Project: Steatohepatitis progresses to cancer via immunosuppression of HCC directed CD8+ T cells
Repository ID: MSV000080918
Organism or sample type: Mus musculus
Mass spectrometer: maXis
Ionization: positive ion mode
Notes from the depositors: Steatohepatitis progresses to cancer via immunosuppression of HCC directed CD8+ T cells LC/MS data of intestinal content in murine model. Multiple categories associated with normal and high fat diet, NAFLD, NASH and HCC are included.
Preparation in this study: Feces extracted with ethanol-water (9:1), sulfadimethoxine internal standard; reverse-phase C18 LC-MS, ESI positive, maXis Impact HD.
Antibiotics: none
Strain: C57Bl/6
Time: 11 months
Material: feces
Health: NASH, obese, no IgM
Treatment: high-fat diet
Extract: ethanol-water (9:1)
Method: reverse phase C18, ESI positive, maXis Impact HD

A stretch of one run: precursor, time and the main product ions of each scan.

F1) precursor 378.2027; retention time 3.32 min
S (over 33%)	116.0709 120.0797 376.1920 86.0963 205.0958 376.2261 263.1359 279.8705 247.1451 217.1389 188.0650 271.1804 176.0471 287.1311

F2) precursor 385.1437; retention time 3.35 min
S (over 33%)	180.1028 303.1728
M (8 to 33%)	116.0710 124.0760 304.1761
W (up to 8%)	273.1249 181.1049 126.0562 245.1303 383.2098 98.0584 120.0813 383.2345 303.1311

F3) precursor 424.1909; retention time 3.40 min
S (over 33%)	180.1031 303.1711
M (8 to 33%)	327.1332 120.0787 304.1727 124.0762 422.2114 181.1026
W (up to 8%)	369.2419 86.0952 379.1548 305.1813 422.2810 405.2697

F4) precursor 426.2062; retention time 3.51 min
S (over 33%)	180.1031 305.1874
M (8 to 33%)	424.1838 181.1051
W (up to 8%)	306.1912 389.2637 371.2567 116.0706

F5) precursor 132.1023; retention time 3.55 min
S (over 33%)	86.0959 132.1034

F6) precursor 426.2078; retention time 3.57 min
S (over 33%)	180.1036 305.1871
M (8 to 33%)	389.2714 424.1838 371.2575
W (up to 8%)	181.1088 353.2523 335.2400 120.0813 306.1831 270.1981 116.0720 126.0884 271.2051

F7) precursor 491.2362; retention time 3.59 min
S (over 33%)	120.0800 229.1551 116.0715 376.1703 201.1083 489.2509 145.0615 229.1023 489.2989 444.2849 230.1576 182.0973
M (8 to 33%)	279.1328 360.1960

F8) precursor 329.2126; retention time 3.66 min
S (over 33%)	183.1148 329.2142 267.1753 313.1819 300.1960 249.1644 295.1722 116.0729
M (8 to 33%)	197.1354 312.2148 284.1270 285.1811 250.1641 311.2048

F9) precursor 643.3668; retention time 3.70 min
S (over 33%)	333.1807
M (8 to 33%)	334.1846 236.1281
W (up to 8%)	643.3691 213.1231 243.1159 641.3065 335.1952 129.1037 399.2570 193.1013 297.6785 336.2044 237.1358

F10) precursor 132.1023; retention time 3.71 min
S (over 33%)	132.1040 86.0961
W (up to 8%)	122.0094 113.0555

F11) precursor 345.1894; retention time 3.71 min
S (over 33%)	345.1909 273.1713
M (8 to 33%)	274.1733 329.2118
W (up to 8%)	327.2033 289.1869 311.2064 291.1971 343.2112 343.1090 169.1038 267.2045 133.1011 159.1167

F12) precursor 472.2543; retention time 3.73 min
S (over 33%)	472.2563 130.0493 347.1701 470.2184 86.0931 182.0947 116.0706 120.0811
M (8 to 33%)	447.2843 470.2532 348.1660 372.1639 314.2172 226.1086

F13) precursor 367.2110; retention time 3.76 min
S (over 33%)	367.2142 365.1925 350.2405 349.2082 86.0959
M (8 to 33%)	253.1982 329.2154 347.2241 161.1341 271.2042 365.2433 139.0816 319.1931 351.1455

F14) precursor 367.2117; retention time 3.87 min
S (over 33%)	367.2081
M (8 to 33%)	349.2157 303.1888 365.1574 365.1964 243.1456 270.1158 179.0853 257.1873 351.2169 331.1914 207.1405 239.1721 347.1883

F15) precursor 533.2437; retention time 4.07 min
S (over 33%)	418.1797 217.1356 271.1134 480.2774
M (8 to 33%)	519.3831 501.3680 489.2655 360.1883 390.1807 337.2549 530.2994 126.0231 245.1295 419.1848

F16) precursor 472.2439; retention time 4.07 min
S (over 33%)	180.1024 472.2451 303.1729 470.2666
M (8 to 33%)	245.1031 347.1604 168.0652 470.2303 130.0518 346.1927 345.1817 451.1639 189.1166 208.0693

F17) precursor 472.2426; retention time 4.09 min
S (over 33%)	180.1019 472.2425 451.1626 470.2677 347.1597
M (8 to 33%)	303.1674 369.1970 168.0644 245.1082 453.2218 247.0863 130.0521 353.2014 469.2886

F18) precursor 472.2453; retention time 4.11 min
S (over 33%)	180.1029 472.2452
M (8 to 33%)	347.1623 303.1711 451.1717 470.2645
W (up to 8%)	348.1657 168.0679 247.0898 470.1759 351.1856 86.0957 345.1549 345.1951

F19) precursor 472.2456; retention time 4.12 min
S (over 33%)	180.1033 472.2448
M (8 to 33%)	347.1594 303.1738 181.1054 168.0670
W (up to 8%)	124.0789 451.1672 470.2921 348.1614 247.0873 470.2634 352.2001 300.1321

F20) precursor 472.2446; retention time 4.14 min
S (over 33%)	180.1041 472.2477 347.1596 303.1718
M (8 to 33%)	181.1063 348.1684 168.0695 451.1629
W (up to 8%)	86.0962 120.0833 470.2462 351.1875 470.2737 345.1420

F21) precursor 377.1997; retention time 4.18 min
S (over 33%)	277.2191 245.1392 295.2266 151.1122 227.1294 179.1467
M (8 to 33%)	163.1125 161.1350 375.2408 99.0810 228.1320 375.2038 282.1689 357.1811

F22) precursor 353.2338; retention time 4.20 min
S (over 33%)	351.2334 353.2303 129.0710 335.2257 207.1140 129.0580 191.1462 211.1457 159.1212 302.9338 336.2442 86.0957 143.0829 196.0842

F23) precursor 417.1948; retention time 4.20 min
S (over 33%)	319.2271 417.1896 415.2222 399.1912 290.1008
M (8 to 33%)	217.1249 97.1047 397.1711 401.2217 403.2492 215.1428 301.1927 300.2039 195.1086

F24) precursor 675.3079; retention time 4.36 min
S (over 33%)	383.1288 180.1028 675.3090
M (8 to 33%)	470.2641 384.1305 385.1275
W (up to 8%)	305.1882 673.3558 471.2689 343.1721 181.1072 213.1059 303.1715 388.2616

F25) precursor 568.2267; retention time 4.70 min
S (over 33%)	545.2111 411.2224 527.1987 447.2408 429.2303
M (8 to 33%)	393.2125 546.2100 528.2026 412.2259 509.1921 430.2382 373.2791 465.2529 355.2700

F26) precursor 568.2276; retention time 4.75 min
S (over 33%)	545.2110 527.1995 411.2244
M (8 to 33%)	429.2357 447.2438 393.2137 546.2151 465.2537 528.2012 547.2127 412.2272
W (up to 8%)	509.1896 394.2167 430.2367

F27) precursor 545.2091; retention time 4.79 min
S (over 33%)	545.2092 429.2992 429.2354
M (8 to 33%)	355.2665 373.2754 430.2365 527.2065 411.2173 430.3039 409.1842 411.2951 303.1750 509.1259 543.1768

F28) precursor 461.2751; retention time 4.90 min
S (over 33%)	461.2732 389.2504
W (up to 8%)	445.3013 459.3161 459.2658 390.2600 207.1375 286.1934 365.2350 383.2574 459.2350 425.2681 446.2119 271.2028

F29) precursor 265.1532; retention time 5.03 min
S (over 33%)	263.1512 224.1239 254.1472 236.1296 81.0671 196.0951 206.1064 215.1217 251.0951 229.1290 196.1704 233.1307
M (8 to 33%)	231.0936 95.0864

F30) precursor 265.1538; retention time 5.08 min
S (over 33%)	263.1538 215.1178
M (8 to 33%)	157.0175 176.0859 133.1045 173.0877 161.1348 173.1330 93.0720 107.0509 233.1336 250.1048 194.0459 220.1431

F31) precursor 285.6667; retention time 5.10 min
S (over 33%)	224.1257 233.1323 251.1424 242.1380 260.1476 272.1554 215.1212 263.1518 206.1154
M (8 to 33%)	81.0694 254.1503 200.1154 274.1616 190.0947

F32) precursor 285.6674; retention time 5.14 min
S (over 33%)	224.1234 260.1478 272.1592 215.1192 233.1313 251.1487 283.1638
M (8 to 33%)	242.1347 229.1092 271.1240 206.1105 119.0889 269.1124 183.1028

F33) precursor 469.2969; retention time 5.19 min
S (over 33%)	447.2428 465.2523 355.2643 446.2820 457.7883 410.2610 429.2311 419.2682 458.2909
M (8 to 33%)	410.7601 419.7660 411.2219 437.2753 428.2676

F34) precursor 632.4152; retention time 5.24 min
S (over 33%)	355.2666 632.4075 373.2755 465.2557 447.2409 466.2599
M (8 to 33%)	251.1781 483.2625 356.2658 429.2327 411.2228 159.1205 315.2021 147.1123

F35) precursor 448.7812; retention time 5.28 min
S (over 33%)	447.2453 355.2643 373.2724 429.2301 171.1173 413.3064 397.3071 437.2742 395.2952 446.2597 431.3152 211.1474
M (8 to 33%)	229.1583 161.1342

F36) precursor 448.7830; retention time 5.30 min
S (over 33%)	431.3163 447.2769 271.2088 395.2951 429.2268 355.2630 273.2196 447.2378 159.1157 437.2695 373.2771
M (8 to 33%)	413.3033 432.3148 253.1978

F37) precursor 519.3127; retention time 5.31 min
S (over 33%)	519.3139
M (8 to 33%)	447.2927 162.1133 516.2768
W (up to 8%)	448.2973 517.3143 248.0980 499.3459 166.0805 485.3874 516.3298 103.0406 213.1652 132.0779

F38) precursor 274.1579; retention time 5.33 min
S (over 33%)	263.1513 272.1579 215.1206 224.1304
M (8 to 33%)	178.0823 254.1490 260.1432 233.1373 110.0627 173.1340 220.8550 257.1646 212.0874 227.1244

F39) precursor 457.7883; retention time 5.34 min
S (over 33%)	456.2489 438.2364 400.2506
M (8 to 33%)	162.1158 429.2867 440.2546 409.2511 410.2456 363.2270 455.2315 124.0381 427.1929 455.2965 403.2848

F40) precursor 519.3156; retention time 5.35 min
S (over 33%)	519.3142 447.2947
M (8 to 33%)	448.2993
W (up to 8%)	449.3028 517.2923 248.0975 162.1163 500.2750 503.2949 125.0931 458.3060 163.1167 313.2024 516.2557

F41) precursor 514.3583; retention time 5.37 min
S (over 33%)	131.0702 497.3270 514.3583 447.2958
M (8 to 33%)	189.1145 498.3300 103.0742 162.1161 247.1546 512.2545 175.1314 291.2185 305.1942 151.0758

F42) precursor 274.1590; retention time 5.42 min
S (over 33%)	272.1571 263.1528 274.1605 233.1313
M (8 to 33%)	121.1056 223.1102 163.1104 215.1201 255.1133 199.1045 224.1243 260.1432 234.8803 193.0367

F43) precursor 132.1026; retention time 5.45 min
S (over 33%)	132.1025 86.0957

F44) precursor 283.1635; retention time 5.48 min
S (over 33%)	233.1306 224.1268 272.1591 206.1162
M (8 to 33%)	215.1216 242.1377 263.1515 274.1641 97.0676 203.1024 105.0690 129.0743 260.1483 267.0978

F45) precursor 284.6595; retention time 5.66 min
S (over 33%)	223.1184 241.1268 232.1234 214.1142
M (8 to 33%)	253.1415 250.1310 271.1530 262.1418 242.1327 186.0805 233.1363 122.1031 275.0918 235.1222

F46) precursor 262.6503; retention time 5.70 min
S (over 33%)	224.1260 242.1369 215.1215 233.1303 241.1258 254.1463
M (8 to 33%)	183.0858 206.1157 251.1407 223.1214 217.0748 232.1306 160.0598 247.1653

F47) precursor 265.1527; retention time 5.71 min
S (over 33%)	224.1249 254.1452 233.1322 242.1335 263.1519
M (8 to 33%)	215.1222 119.0882 223.1208 251.1403 235.0908 159.1203 199.0723 213.0787 182.0882

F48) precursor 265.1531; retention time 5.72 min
S (over 33%)	242.1363 224.1268 233.1334
M (8 to 33%)	251.1415 254.1480 215.1219 263.1511 243.1395 197.1066 213.0793
W (up to 8%)	170.0844 161.0735 205.1020 119.0859

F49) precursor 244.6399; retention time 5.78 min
S (over 33%)	242.1380 233.1322 224.1253
M (8 to 33%)	197.1074 234.1323 176.0833
W (up to 8%)	131.0851 83.0838 235.1409 159.1190 195.0494 241.1276 216.1455 189.0578

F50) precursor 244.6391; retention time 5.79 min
S (over 33%)	233.1312 242.1362
M (8 to 33%)	224.1238 243.1375 233.1077 174.1009 176.0790
W (up to 8%)	121.1040 206.1136 225.1255 187.1492 189.0410 215.1417 214.1118

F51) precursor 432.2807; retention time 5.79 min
S (over 33%)	432.2821 413.3056
M (8 to 33%)	415.3233 395.2926 430.3105 414.3122 215.1772 135.1191 356.2720 416.2809
W (up to 8%)	414.2855 396.2924 301.2157 133.1026

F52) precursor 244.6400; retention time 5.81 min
S (over 33%)	242.1369 224.1269 233.1313
M (8 to 33%)	206.1182 225.1282 185.1311
W (up to 8%)	185.0889 203.1371 210.0222 122.9796 162.1410 237.2063 131.0845 237.0903

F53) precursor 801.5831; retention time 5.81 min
S (over 33%)	355.2649 373.2758
M (8 to 33%)	374.2789 356.2679 391.2848
W (up to 8%)	391.2149 245.1552 357.2724 375.2790 407.2812 337.2514 247.1734 393.2247 389.2737

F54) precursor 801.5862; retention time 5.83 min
S (over 33%)	355.2651 373.2753
M (8 to 33%)	356.2677 374.2792 391.2880
W (up to 8%)	357.2721 337.2570 407.2828 392.2917 353.2529 391.2126 801.5875 245.1518 241.1938

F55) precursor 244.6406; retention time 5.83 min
S (over 33%)	233.1321 242.1370
M (8 to 33%)	224.1254 243.1381 215.1258 223.1294 179.0841 81.0712 229.1972
W (up to 8%)	239.9880 214.0865 138.0595 183.0892 188.1570

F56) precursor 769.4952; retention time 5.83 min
S (over 33%)	373.2758 355.2643 356.2702 279.2336
M (8 to 33%)	357.2809 374.2746 391.2866 280.2390
W (up to 8%)	337.2524 215.1847 353.2463 247.1740 769.5000 301.2247

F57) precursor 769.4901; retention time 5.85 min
S (over 33%)	355.2638 373.2756 279.2357
M (8 to 33%)	356.2681 374.2803 391.2784 357.2789 245.1549 280.2335 145.1039 159.1147
W (up to 8%)	409.2961 358.2897 337.2451

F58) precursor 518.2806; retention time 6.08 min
S (over 33%)	495.2613 449.2554 431.2471 467.2707
M (8 to 33%)	413.2345 450.2648 493.2429 465.2576 496.2680 124.0399 515.2624 515.3655 516.3659
W (up to 8%)	518.2757

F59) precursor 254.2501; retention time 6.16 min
S (over 33%)	254.2523
M (8 to 33%)	215.1189 233.1324 241.1245 239.1353 251.0996 196.0681 189.1015 203.0618 165.0952 192.0722 96.0901 191.9742 251.0298

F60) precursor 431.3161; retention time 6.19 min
S (over 33%)	431.3118 133.0636 413.3028 395.2950 355.2577
M (8 to 33%)	297.1343 429.2270 415.3255 429.3305 429.2766 135.0774 229.1958 213.1684 107.0840
